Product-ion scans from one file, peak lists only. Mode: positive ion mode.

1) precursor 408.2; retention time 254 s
349.2  100.0; 379.1  82.1; 389.2  36.9; 266.1  35.8; 390.2  34.9; 363.2  31.8; 267.2  31.2; 361.3  29.9; 391.2  17.7; 250.1  17.4; 249.1  17.4; 350.1  14.4; 350.9  14.0; 362.3  13.9; 292.9  13.9; 319.2  13.6; 380.1  12.6; 248.1  10.8; 236.1  10.4; 289.9  8.5; 291.9  6.5; 347.3  6.5; 280.2  4.1; 278.1  3.6; 305.2  3.5; 340.8  3.5; 378.2  3.4

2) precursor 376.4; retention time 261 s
318.8  100.0; 370.2  78.0; 258.7  72.3; 358.2  41.0; 357.3  29.8; 260.8  27.7; 359.1  26.8; 256.8  25.0; 372.2  24.3; 371.2  20.1; 250.2  18.5; 317.9  15.8; 316.8  15.4; 331.1  12.9; 308.8  12.4; 340.8  10.3; 257.8  10.0; 259.9  9.6; 315.1  5.1

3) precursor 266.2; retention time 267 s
198.7  100.0; 208.7  61.2; 247.2  38.0; 248.1  36.1; 206.8  24.6; 249.0  22.6; 220.0  15.6; 238.1  12.1; 250.9  10.0; 246.0  8.4; 262.0  6.4; 221.1  5.9; 164.9  5.7; 236.9  5.4; 250.1  4.7; 266.1  4.4; 150.9  4.1; 225.0  3.7; 135.1  2.7; 208.0  2.7; 225.9  2.4; 97.0  2.3; 236.1  2.3; 149.0  2.2; 244.1  2.2

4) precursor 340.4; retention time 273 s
322.2  100.0; 304.2  54.5; 323.2  16.5; 305.1  8.5; 255.1  4.9; 321.2  4.5; 283.2  4.4; 227.1  4.0; 241.2  3.9; 269.1  3.8; 213.1  3.5; 199.1  3.2; 185.0  2.6; 325.0  2.4; 212.1  2.3; 198.1  2.2; 170.0  2.2; 135.0  2.2; 150.0  2.2; 171.0  2.1; 226.1  2.1; 128.0  2.1; 164.1  2.1; 163.1  2.1; 149.0  2.0; 192.0  2.0

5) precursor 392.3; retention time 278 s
374.2  100.0; 250.1  75.0; 262.1  54.4; 236.0  50.7; 264.1  35.4; 276.1  21.1; 375.2  20.7; 294.2  17.9; 334.9  14.5; 373.3  14.4; 266.8  14.0; 324.8  10.9; 277.0  8.6; 256.8  8.0; 251.1  7.9; 222.1  7.4; 265.0  7.1; 274.8  7.0; 347.2  6.2; 219.0  5.9; 281.2  5.9; 221.1  5.5; 280.2  5.4; 220.1  4.8; 237.1  4.5; 263.1  4.5; 278.1  4.5; 192.0  4.5; 216.8  4.3; 233.0  4.3; 261.1  3.6; 356.8  3.4; 178.0  3.2; 349.2  2.7; 363.3  2.5; 334.0  2.4

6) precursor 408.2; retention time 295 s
349.1  100.0; 363.2  32.1; 379.1  29.7; 350.9  29.2; 390.1  27.3; 292.8  26.7; 266.2  25.5; 391.0  24.7; 250.2  21.8; 389.1  10.7; 361.4  8.8; 267.1  6.3; 249.1  5.5; 362.3  5.4; 236.0  5.2; 221.1  5.2

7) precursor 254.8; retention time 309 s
196.7  100.0; 237.1  26.5; 219.1  16.5; 238.1  15.4; 87.9  11.2; 102.0  10.3; 220.1  9.8; 236.1  8.9; 80.8  6.7; 116.0  5.2; 130.0  3.6; 227.0  3.4; 195.0  3.1; 210.0  2.9; 138.8  2.8; 172.1  2.6; 227.9  2.4; 135.0  2.3; 82.9  2.2; 158.1  2.1

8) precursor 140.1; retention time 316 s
80.7  100.0; 120.9  59.8; 98.8  59.0; 82.7  45.3; 73.9  30.1; 95.9  27.9; 96.9  18.5; 94.9  17.3; 122.9  16.6; 110.9  15.5; 121.9  14.2; 99.8  9.6; 97.9  9.3; 92.9  8.9; 116.8  6.1; 68.9  5.6; 112.0  4.7; 56.9  3.4; 78.9  2.8; 81.9  2.3; 66.9  2.3

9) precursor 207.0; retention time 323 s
80.7  100.0; 135.0  38.6; 134.0  13.0; 189.0  12.4; 146.9  7.4; 136.0  6.4; 164.9  4.5; 188.0  4.0; 184.9  3.4; 148.9  3.3; 150.0  3.2; 190.9  3.0; 94.9  2.9; 123.0  2.9; 179.0  2.8; 109.0  2.7; 151.0  2.3; 137.0  2.3

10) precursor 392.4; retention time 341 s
374.2  100.0; 250.0  77.7; 236.0  55.7; 262.1  47.8; 264.2  33.5; 294.3  28.4; 375.2  17.8; 373.2  15.5; 276.2  14.8; 334.9  8.7; 280.2  8.2; 222.1  6.7; 256.7  6.1; 220.1  6.0; 266.9  5.9; 277.0  5.9; 324.8  5.9; 347.2  5.8; 219.0  5.7; 251.1  5.7; 266.1  5.5; 278.1  5.3; 333.0  4.5; 221.1  4.3; 261.0  4.3; 206.0  3.4; 281.1  2.9; 164.0  2.8; 334.1  2.7; 295.4  2.7; 323.0  2.5; 275.0  2.3

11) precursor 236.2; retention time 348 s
165.9  100.0; 176.9  87.8; 175.0  80.0; 217.0  62.1; 132.9  58.6; 207.1  58.0; 194.8  43.1; 109.9  42.7; 162.0  41.8; 152.0  41.7; 218.9  38.5; 157.9  38.2; 218.0  36.4; 191.9  33.4; 80.8  30.6; 179.0  23.6; 82.8  21.8; 190.0  20.4; 180.1  17.3; 178.0  17.2; 194.0  16.1; 206.1  15.3; 212.9  15.2; 192.9  13.3; 191.0  12.6; 137.9  12.1; 136.9  11.6; 209.0  11.5; 213.8  10.1; 208.0  9.8; 175.9  9.7; 200.9  9.5; 200.0  8.5; 100.8  6.6; 167.0  5.1; 140.0  5.0

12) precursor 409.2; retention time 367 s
390.2  100.0; 266.1  56.9; 380.0  56.0; 250.1  47.1; 236.1  33.7; 278.1  31.1; 280.1  27.9; 362.3  26.7; 391.2  23.1; 350.2  20.4; 350.9  14.8; 292.3  14.1; 292.8  12.4; 249.1  11.9; 262.0  10.6; 290.7  8.5; 221.1  8.3; 392.2  7.5; 248.0  4.7; 364.1  4.5; 222.1  2.2; 267.2  2.2; 268.2  2.1

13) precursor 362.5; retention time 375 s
304.9  100.0; 344.2  69.4; 244.8  40.6; 302.8  39.9; 270.2  35.9; 345.1  33.6; 246.7  30.9; 269.3  28.1; 343.3  24.4; 319.1  14.5; 303.9  13.9; 294.8  10.6; 294.0  9.5; 315.9  9.5; 137.9  7.8; 301.9  6.6; 250.1  5.3; 271.2  4.7; 245.9  4.1; 234.8  2.9; 268.4  2.0

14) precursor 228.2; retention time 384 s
211.0  100.0; 210.0  81.3; 192.9  70.5; 175.0  32.1; 159.9  22.9; 168.9  15.9; 158.9  14.9; 209.0  12.5; 186.8  10.4; 192.0  8.2; 160.9  4.3; 166.9  4.2; 169.9  3.2; 97.0  2.9; 212.0  2.4; 155.0  2.3; 204.9  2.2; 109.0  2.1

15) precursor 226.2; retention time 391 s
208.0  100.0; 209.0  82.8; 191.1  35.9; 158.8  28.0; 210.1  14.6; 207.0  13.9; 167.0  9.8; 225.9  4.6; 107.8  4.5; 173.0  4.3; 197.1  4.0; 192.1  3.7; 168.9  3.6; 108.9  3.6; 170.0  3.6; 129.0  3.4; 128.0  3.1; 98.8  3.0; 135.0  2.9; 94.9  2.9; 114.0  2.9; 155.0  2.8; 142.0  2.7; 198.0  2.7; 156.1  2.6; 110.9  2.6; 181.0  2.2; 199.0  2.2

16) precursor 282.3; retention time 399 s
265.9  100.0; 265.0  90.1; 264.1  51.1; 267.0  42.2; 247.1  29.8; 134.0  18.1; 211.1  12.5; 224.9  6.0; 196.8  5.4; 244.8  5.3; 252.2  4.8; 210.0  4.0; 222.9  3.5; 253.9  2.8; 164.8  2.8; 236.1  2.6; 263.1  2.5; 170.0  2.2

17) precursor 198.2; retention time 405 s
178.9  100.0; 80.7  58.7; 181.0  40.4; 179.9  38.1; 82.7  33.6; 163.0  14.3; 139.9  7.5; 156.7  6.4; 169.0  4.6; 170.0  4.0; 152.0  3.3

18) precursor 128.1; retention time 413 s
110.8  100.0; 83.8  54.3; 82.8  25.3; 111.9  14.3; 85.8  13.5; 109.8  13.1; 100.9  5.2; 69.9  3.4

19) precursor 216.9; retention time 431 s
80.7  100.0; 197.9  16.9; 90.8  15.2; 198.9  14.5; 98.8  13.3; 175.8  11.3; 174.8  10.6; 148.8  9.6; 180.8  7.1; 96.8  5.2; 158.9  4.5; 192.9  3.5; 117.9  2.8; 115.9  2.8; 200.0  2.3; 193.9  2.3; 189.0  2.2

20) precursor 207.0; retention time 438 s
80.7  100.0; 135.0  28.7; 146.9  13.1; 134.0  10.1; 189.0  8.8; 136.0  5.0; 164.9  4.0; 188.0  3.2; 179.0  2.7; 149.9  2.6; 190.0  2.2

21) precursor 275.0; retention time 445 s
175.0  100.0; 256.9  41.2; 256.1  37.8; 213.9  27.4; 217.0  22.8; 238.9  15.0; 215.0  6.1; 206.9  5.6; 246.3  3.0; 270.0  2.5; 259.2  2.5

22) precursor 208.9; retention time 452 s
191.0  100.0; 80.7  54.0; 173.0  39.3; 184.8  39.2; 82.7  33.0; 166.8  18.5; 180.0  18.2; 166.0  16.5; 187.9  13.5; 94.9  12.5; 148.9  12.1; 162.9  11.5; 188.5  10.0; 190.0  8.7; 135.0  7.7; 192.0  7.7; 109.0  7.6; 110.9  6.3; 181.0  6.2; 121.0  5.8; 96.9  5.4; 153.0  5.3; 150.9  4.8; 125.0  4.5; 106.9  4.5; 147.0  4.2; 133.0  4.1; 130.9  3.8; 149.9  3.8; 185.9  3.4; 167.9  3.4; 143.9  2.9; 193.0  2.8; 165.0  2.7; 92.9  2.3; 138.0  2.1

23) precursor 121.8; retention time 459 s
92.8  100.0; 78.8  24.8; 103.8  11.5; 93.8  8.1; 80.7  6.1; 104.9  5.8

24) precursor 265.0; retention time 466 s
196.7  100.0; 206.7  89.9; 246.0  70.9; 247.1  70.4; 248.0  45.6; 238.0  23.1; 249.0  15.9; 228.0  15.4; 220.0  13.9; 135.0  13.6; 236.1  13.5; 262.1  12.1; 244.1  11.5; 149.0  10.2; 133.9  10.0; 219.0  9.8; 260.1  8.3; 240.8  7.9; 207.9  7.7; 223.0  7.1; 80.9  7.0; 236.9  6.1; 205.9  6.1; 256.0  5.5; 245.1  4.8; 121.0  4.7; 250.1  4.3; 95.0  3.2; 221.0  3.1; 251.0  2.8; 205.0  2.7; 109.0  2.6; 242.0  2.6; 229.0  2.5

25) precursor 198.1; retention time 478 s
181.0  100.0; 163.0  42.6; 80.7  35.2; 178.9  27.7; 82.7  19.6; 179.9  12.0; 182.0  9.1; 127.9  5.6; 114.0  4.8; 142.0  4.0; 164.1  3.3; 169.1  2.9; 123.0  2.6; 109.0  2.0; 156.9  2.0

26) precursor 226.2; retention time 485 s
208.0  100.0; 209.0  84.9; 191.0  44.4; 158.8  14.9; 210.0  10.5; 207.0  8.9; 173.0  7.1; 107.8  5.6; 225.9  4.6; 167.0  4.5; 127.9  4.1; 135.0  3.5; 94.9  3.3; 192.1  3.3; 142.0  3.2; 156.0  3.1; 114.0  3.0; 170.0  3.0; 109.0  2.8; 198.0  2.6; 197.0  2.2; 111.0  2.2; 80.9  2.1; 129.0  2.1

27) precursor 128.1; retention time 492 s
110.8  100.0; 82.8  25.8; 85.8  14.5; 109.9  6.5; 83.9  4.0; 69.8  3.0; 108.9  2.7; 111.9  2.5

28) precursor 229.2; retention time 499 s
211.0  100.0; 193.0  72.2; 210.0  66.1; 175.0  31.1; 212.0  27.8; 194.0  23.8; 176.1  8.8; 96.9  3.1; 151.0  2.9; 109.0  2.7; 112.9  2.7; 94.9  2.5

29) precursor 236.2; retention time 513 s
178.9  100.0; 217.0  94.0; 219.0  68.5; 152.0  62.8; 194.8  62.3; 218.0  49.5; 180.0  38.5; 108.9  27.0; 206.1  25.7; 177.0  25.6; 123.0  24.6; 94.9  24.3; 212.9  24.0; 207.0  23.6; 193.0  22.0; 80.9  21.2; 166.0  21.2; 135.0  21.0; 137.0  20.0; 208.1  18.7; 175.0  17.5; 178.0  17.2; 212.0  16.1; 132.9  15.8; 191.0  14.1; 194.0  13.3; 120.9  12.9; 189.0  12.4; 192.0  11.6; 107.8  11.2; 150.0  10.8; 96.9  10.2; 151.0  10.0; 201.1  9.9; 163.0  8.7; 208.9  8.7

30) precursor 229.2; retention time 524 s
211.0  100.0; 193.0  73.7; 210.0  65.1; 175.0  31.5; 212.0  27.2; 194.0  23.5; 176.1  9.3; 96.9  2.9; 150.9  2.7; 109.0  2.7; 94.9  2.7

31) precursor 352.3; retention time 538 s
335.1  100.0; 334.2  68.9; 333.2  62.8; 294.8  10.2; 292.9  9.1; 291.9  8.1; 216.9  7.8; 293.9  7.7; 210.0  7.4; 194.0  7.0; 307.1  6.9; 317.2  6.2; 234.9  5.7; 323.0  5.5; 223.0  4.6; 211.1  3.2; 282.1  3.1

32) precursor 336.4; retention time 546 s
319.2  100.0; 301.2  38.2; 317.1  20.9; 318.2  13.4; 240.2  5.5; 219.0  5.0; 212.1  4.7; 198.1  4.5; 226.2  4.5; 238.2  4.2; 252.2  4.1; 299.2  3.8; 224.1  3.6; 184.1  3.4; 221.1  3.3; 280.2  3.2; 266.2  3.1; 235.1  3.1; 179.1  3.1; 137.0  2.8; 254.2  2.8; 109.0  2.7; 210.1  2.6; 279.0  2.5; 165.0  2.5; 151.0  2.4; 205.1  2.4; 170.1  2.3; 277.2  2.3; 156.0  2.3; 175.1  2.2; 300.2  2.1; 123.0  2.1; 196.1  2.1; 251.1  2.1; 189.1  2.0

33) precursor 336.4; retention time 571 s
319.2  100.0; 301.2  35.7; 317.2  21.7; 318.2  13.8; 320.2  7.3; 226.1  5.3; 240.2  5.3; 212.1  4.7; 299.2  4.5; 221.1  4.3; 252.1  4.1; 238.1  4.0; 198.1  4.0; 266.2  4.0; 235.1  3.8; 184.1  3.8; 224.1  3.6; 254.2  3.6; 302.2  3.3; 279.0  3.3; 165.0  3.3; 170.0  3.1; 179.1  3.0; 123.0  3.0; 280.2  3.0; 219.1  2.9; 135.0  2.8; 156.1  2.8; 151.0  2.6; 193.1  2.6; 210.1  2.6; 108.9  2.5; 205.1  2.5; 189.1  2.5; 163.0  2.3; 149.0  2.2

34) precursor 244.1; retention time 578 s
226.0  100.0; 226.9  72.6; 186.7  37.1; 198.1  11.3; 225.0  11.0; 216.1  7.9; 181.0  6.5; 174.9  6.2; 209.0  5.4; 175.8  5.0; 184.9  3.6; 199.1  3.4; 173.1  3.3; 201.0  3.2; 202.9  3.0; 228.1  2.8; 158.9  2.7; 197.0  2.5; 106.9  2.4; 215.0  2.4; 163.1  2.4; 229.1  2.2; 176.9  2.1

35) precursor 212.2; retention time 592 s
195.0  100.0; 194.0  49.7; 177.1  46.6; 192.9  24.1; 196.0  19.8; 96.8  18.6; 183.0  12.0; 175.1  10.3; 170.9  9.1; 94.9  6.3; 155.0  4.8; 156.0  4.5; 114.0  4.4; 128.0  4.4; 184.0  4.1; 178.1  4.0; 176.0  3.2; 69.9  3.2; 169.0  2.9; 80.9  2.7; 142.0  2.7; 109.0  2.3; 85.9  2.2; 165.0  2.1

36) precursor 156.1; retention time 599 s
138.9  100.0; 109.9  15.1; 128.8  11.7; 137.9  8.1; 110.8  5.7; 114.9  4.9; 113.8  4.7; 96.9  4.5; 121.0  4.3; 115.8  3.7; 140.0  3.1; 137.0  3.0; 111.9  2.1

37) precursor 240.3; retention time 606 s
223.0  100.0; 205.0  57.4; 222.0  26.9; 224.0  15.8; 180.9  12.8; 183.0  9.5; 206.1  7.8; 221.1  7.6; 109.0  6.5; 149.0  5.7; 94.9  4.9; 212.0  4.9; 128.0  4.6; 184.1  4.4; 156.1  4.3; 169.0  4.1; 80.9  4.0; 170.1  3.9; 135.0  3.8; 142.0  3.8; 114.0  3.8; 111.0  3.5; 132.9  3.2; 139.0  3.0; 225.0  2.7; 82.9  2.6; 210.0  2.2; 123.0  2.0; 97.0  2.0

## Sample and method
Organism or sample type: Homo sapiens, Escherichia coli
MS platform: LTQ FT
Preparation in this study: A549 cells incubated with bacterial cultures for 24 h, some rinsed with chloroform; nanoDESI-MS/MS on LTQ FT, data dependent, scan ranges 120-600, 600-1200, 1200-2000 m/z.
Time: 24 hours
Treatment: phage and E. coli
Method: nanoDESI scan range 120-600 m/z
Material: A549 epithelial cells
Project: A549 Epithelial cell Bacteria Interaction NanoDESI-MS/MS
